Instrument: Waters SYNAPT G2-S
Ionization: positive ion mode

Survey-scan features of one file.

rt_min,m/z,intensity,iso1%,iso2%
0.17,494.8030,4.3e2,-,-
0.21,261.1318,9.3e2,-,-
0.21,186.9913,4.8e2,-,-
0.21,358.8096,4.4e2,-,-
0.21,492.0012,4.4e2,-,-
0.21,224.9579,3.8e2,-,-
0.21,454.7886,3.5e2,-,-
0.21,277.9032,3.5e2,-,-
0.21,471.7931,3.1e2,-,-
0.21,212.0154,3.1e2,-,-
0.24,138.9703,4.8e2,-,-
0.24,268.9089,4.4e2,-,-
0.24,281.0999,4.3e2,-,-
0.24,263.8724,4.2e2,-,-
0.24,223.8727,3.0e2,-,-
0.24,197.9159,2.8e2,-,-
0.28,286.9197,4.7e2,-,-
0.28,121.0274,4.3e2,-,-
0.28,318.0147,4.1e2,-,-
0.28,223.9079,3.7e2,-,-
0.28,278.8958,3.4e2,-,-
0.28,349.8882,2.9e2,-,-
0.31,290.8600,7.2e2,-,-
0.31,194.0051,3.7e2,-,-
0.31,352.0910,2.8e2,-,-
0.31,168.0129,2.7e2,-,-
0.35,102.9700,4.7e2,-,-
0.35,197.8911,4.0e2,-,-
0.35,166.9577,3.9e2,-,-
0.35,143.9816,3.6e2,-,-
0.35,270.8896,2.9e2,-,-
0.39,309.9360,5.8e2,-,-
0.39,260.8612,4.9e2,-,-
0.39,464.0068,4.9e2,-,-
0.39,199.9948,4.5e2,-,-
0.39,293.8976,2.7e2,-,-
0.43,153.9976,8.4e2,-,-
0.43,192.9395,5.0e2,-,-
0.43,218.9283,3.9e2,-,-
0.43,254.9492,2.5e2,-,-
0.43,414.2672,2.4e2,-,-
0.46,139.9810,1.4e3,-,-
0.46,187.9228,5.3e2,-,-
0.46,207.9457,3.9e2,-,-
0.46,172.1524,3.0e2,-,-
0.46,222.1124,2.8e2,-,-
0.46,144.9967,2.7e2,-,-
0.46,210.9515,2.5e2,-,-
0.49,192.9484,4.5e2,-,-
0.49,184.9246,4.3e2,-,-
0.49,177.9484,2.7e2,-,-
0.53,276.8953,4.0e3,-,-
0.53,193.9291,1.4e3,-,-
0.53,408.7876,1.4e3,-,-
0.56,98.9611,4.2e3,-,-
0.56,118.9675,3.7e3,-,-
0.56,230.8897,3.5e3,-,-
0.56,111.9683,3.2e3,-,-
0.56,264.8717,2.3e3,-,-
0.56,218.8672,2.2e3,-,-
0.56,100.9565,2.2e3,-,-
0.56,129.9784,1.9e3,-,-
0.56,132.9759,1.6e3,-,-
0.63,404.1998,3.3e3,-,-
0.63,139.0501,2.6e3,-,-
0.67,477.2289,4.5e3,-,-
0.67,371.1812,4.4e3,-,-
0.67,701.3903,4.1e3,-,-
0.67,335.1666,3.7e3,-,-
0.67,762.3354,3.7e3,-,-
0.67,440.1567,3.5e3,-,-
0.67,144.9816,3.0e3,-,-
0.67,587.2130,2.9e3,-,-
0.71,269.1890,4.7e3,-,-
0.71,105.0696,4.6e3,-,-
0.71,147.1163,4.5e3,-,-
0.71,401.1286,4.4e3,-,-
0.71,217.1941,4.3e3,-,-
0.71,417.1474,4.3e3,-,-
0.71,181.1007,4.2e3,-,-
0.71,191.1058,4.1e3,-,-
0.71,163.1474,3.9e3,-,-
0.71,133.0857,3.9e3,-,-
0.71,177.1269,3.8e3,-,-
0.71,450.1764,3.8e3,-,-
0.71,829.4354,3.7e3,-,-
0.71,231.1369,3.6e3,-,-
0.71,121.1011,3.6e3,-,-
0.71,207.1158,3.5e3,-,-
0.71,213.1635,3.5e3,-,-
0.71,207.1374,3.4e3,-,-
0.71,131.0490,3.4e3,-,-
0.71,405.1846,3.3e3,-,-
0.71,91.0542,3.2e3,-,-
0.71,329.1197,3.2e3,-,-
0.71,433.2041,3.2e3,-,-
0.71,167.1061,3.1e3,-,-
0.71,151.1119,2.7e3,-,-
0.75,448.1765,4.3e3,-,-
0.75,810.2896,4.2e3,-,-
